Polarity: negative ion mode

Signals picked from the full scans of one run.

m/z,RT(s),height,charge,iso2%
202.890,584,3.3e1,-,-
302.770,584,3.0e1,-,-
118.921,584,1.1e1,-,-
323.786,584,6.1e0,-,-
202.886,585,3.4e1,-,-
262.811,585,3.0e1,-,-
142.891,585,2.2e1,-,-
236.860,585,1.5e1,-,-
297.797,585,1.1e1,-,-
420.760,585,1.1e1,-,-
305.773,586,3.3e1,-,-
190.882,586,2.7e1,-,-
340.847,586,2.6e1,-,-
174.894,586,1.5e1,-,-
316.852,586,1.4e1,-,-
807.495,586,8.6e0,-,-
143.894,587,3.1e1,-,-
220.821,587,2.5e1,-,-
320.746,587,2.3e1,-,-
496.703,587,2.1e1,-,-
503.721,587,1.5e1,-,-
598.662,587,8.8e0,-,-
102.934,588,3.3e1,-,-
418.779,588,2.5e1,-,-
319.753,588,1.4e1,-,-
180.938,588,9.5e0,-,-
190.879,589,2.4e1,-,-
299.777,589,2.2e1,-,-
390.783,589,1.9e1,-,-
100.929,590,3.1e1,-,-
140.897,590,2.8e1,-,-
429.783,590,2.8e1,-,-
174.855,590,2.2e1,-,-
361.718,590,1.7e1,-,-
316.749,590,1.4e1,-,-
112.983,590,1.1e1,-,-
126.898,590,8.1e0,-,-
246.852,591,2.7e1,-,-
363.724,591,2.2e1,-,-
298.785,591,2.1e1,-,-
316.860,591,1.1e1,-,-
605.705,591,9.1e0,-,-
260.806,592,2.4e1,-,-
117.923,592,2.2e1,-,-
554.646,592,1.2e1,-,-
244.845,594,2.8e1,-,-
300.781,594,1.9e1,-,-
564.678,594,1.3e1,-,-
250.936,594,1.2e1,-,-
420.785,594,1.1e1,-,-
240.856,595,3.4e1,-,-
137.005,595,2.4e1,-,-
301.778,595,1.9e1,-,-
401.798,595,1.5e1,-,-
103.919,595,7.1e0,-,-
401.789,596,1.7e1,-,-
309.782,596,1.6e1,-,-
262.806,597,2.3e1,-,-
145.895,597,2.2e1,-,-
248.930,597,1.3e1,-,-
459.772,597,1.1e1,-,-
239.815,598,8.1e0,-,-
827.523,598,7.1e0,-,-
344.845,599,3.2e1,-,-
148.895,599,2.5e1,-,-
237.866,599,1.4e1,-,-
180.868,599,1.2e1,-,-
360.706,599,1.2e1,-,-
292.793,599,9.1e0,-,-
222.822,600,2.0e1,-,-
402.703,600,1.0e1,-,-
741.495,600,9.1e0,-,-
198.890,600,8.1e0,-,-
449.678,600,8.1e0,-,-
529.688,601,2.0e1,-,-
166.880,601,1.8e1,-,-
245.808,601,1.6e1,-,-
104.931,601,8.1e0,-,-
128.924,601,8.1e0,-,-
260.811,602,1.9e1,-,-
176.849,602,1.8e1,-,-
259.811,602,1.3e1,-,-
206.868,602,1.0e1,-,-
614.633,602,8.7e0,-,-
359.715,602,7.1e0,-,-
475.793,603,1.2e1,-,-
542.705,603,1.1e1,-,-
302.777,604,3.4e1,-,-
340.849,604,2.9e1,-,-
242.862,604,2.1e1,-,-
102.931,604,2.0e1,-,-
410.740,604,8.1e0,-,-
320.747,605,2.6e1,-,-
136.887,605,1.4e1,-,-
320.743,606,2.9e1,-,-
175.863,606,1.0e1,-,-
556.640,606,1.0e1,-,-
322.752,607,2.3e1,-,-
342.850,608,2.1e1,-,-
190.884,609,2.4e1,-,-
118.923,609,1.5e1,-,-
174.857,610,3.3e1,-,-
494.702,610,1.8e1,-,-
298.787,610,1.7e1,-,-
183.008,610,7.1e0,-,-
184.885,611,1.5e1,-,-
299.778,611,1.4e1,-,-
420.777,611,1.2e1,-,-
305.780,612,2.9e1,-,-
140.893,612,2.5e1,-,-
531.700,612,2.2e1,-,-
316.851,612,1.5e1,-,-
201.885,612,1.1e1,-,-
634.596,612,7.5e0,-,-
142.890,613,2.1e1,-,-
163.885,613,1.7e1,-,-
644.629,613,1.1e1,-,-
429.789,614,2.6e1,-,-
309.770,614,1.8e1,-,-
326.824,614,1.2e1,-,-
226.864,614,1.0e1,-,-
256.825,615,2.1e1,-,-
457.780,615,2.1e1,-,-
218.820,615,2.0e1,-,-
239.857,615,1.0e1,-,-
503.731,615,1.0e1,-,-
148.900,616,2.3e1,-,-
296.792,616,1.5e1,-,-
444.691,616,1.2e1,-,-
241.859,616,7.1e0,-,-
117.925,617,1.8e1,-,-
166.880,617,1.7e1,-,-
240.861,618,2.7e1,-,-
188.884,618,2.0e1,-,-
301.777,618,1.8e1,-,-
174.860,619,2.8e1,-,-
258.816,619,1.6e1,-,-
264.818,619,1.2e1,-,-
262.814,620,3.5e1,-,-
102.961,620,1.5e1,-,-
187.885,620,1.4e1,-,-
178.840,620,1.3e1,-,-
593.615,620,9.1e0,-,-
314.851,620,7.7e0,-,-
100.931,621,2.8e1,-,-
218.823,621,1.6e1,-,-
359.708,622,8.2e0,-,-
142.890,623,2.4e1,-,-
299.779,623,1.7e1,-,-
342.841,624,2.3e1,-,-
320.741,625,2.8e1,-,-
390.792,625,1.4e1,-,-
174.892,625,1.3e1,-,-
237.862,625,9.1e0,-,-
216.819,626,1.3e1,-,-
104.927,626,1.2e1,-,-
316.746,627,1.3e1,-,-
140.895,628,2.9e1,-,-
344.844,628,2.8e1,-,-
144.893,630,3.5e1,-,-
240.858,630,2.9e1,-,-
246.854,630,2.0e1,-,-
496.734,630,1.4e1,-,-
136.894,631,1.5e1,-,-
644.623,631,1.2e1,-,-
201.887,631,1.2e1,-,-
270.855,632,3.3e1,-,-
143.893,632,3.1e1,-,-
102.932,632,3.0e1,-,-
340.849,632,2.6e1,-,-
256.820,632,2.2e1,-,-
319.745,632,2.1e1,-,-
184.887,632,1.8e1,-,-
204.883,632,1.6e1,-,-
271.858,632,1.3e1,-,-
361.726,632,9.1e0,-,-
245.809,633,1.9e1,-,-
219.824,633,1.1e1,-,-
180.935,633,9.9e0,-,-
767.498,633,7.1e0,-,-
342.846,634,2.1e1,-,-
259.811,634,1.8e1,-,-
310.776,636,2.1e1,-,-
163.884,636,1.4e1,-,-
201.883,636,1.4e1,-,-
620.609,636,9.1e0,-,-
457.786,637,1.9e1,-,-
101.964,637,1.7e1,-,-
174.889,637,1.7e1,-,-
189.884,637,1.0e1,-,-
176.848,638,2.3e1,-,-
531.699,638,2.0e1,-,-
166.883,638,1.8e1,-,-
259.818,638,1.6e1,-,-
145.898,638,1.4e1,-,-
186.879,638,1.1e1,-,-
134.887,638,9.1e0,-,-
475.783,638,8.2e0,-,-
538.710,638,8.0e0,-,-
148.898,639,2.6e1,-,-
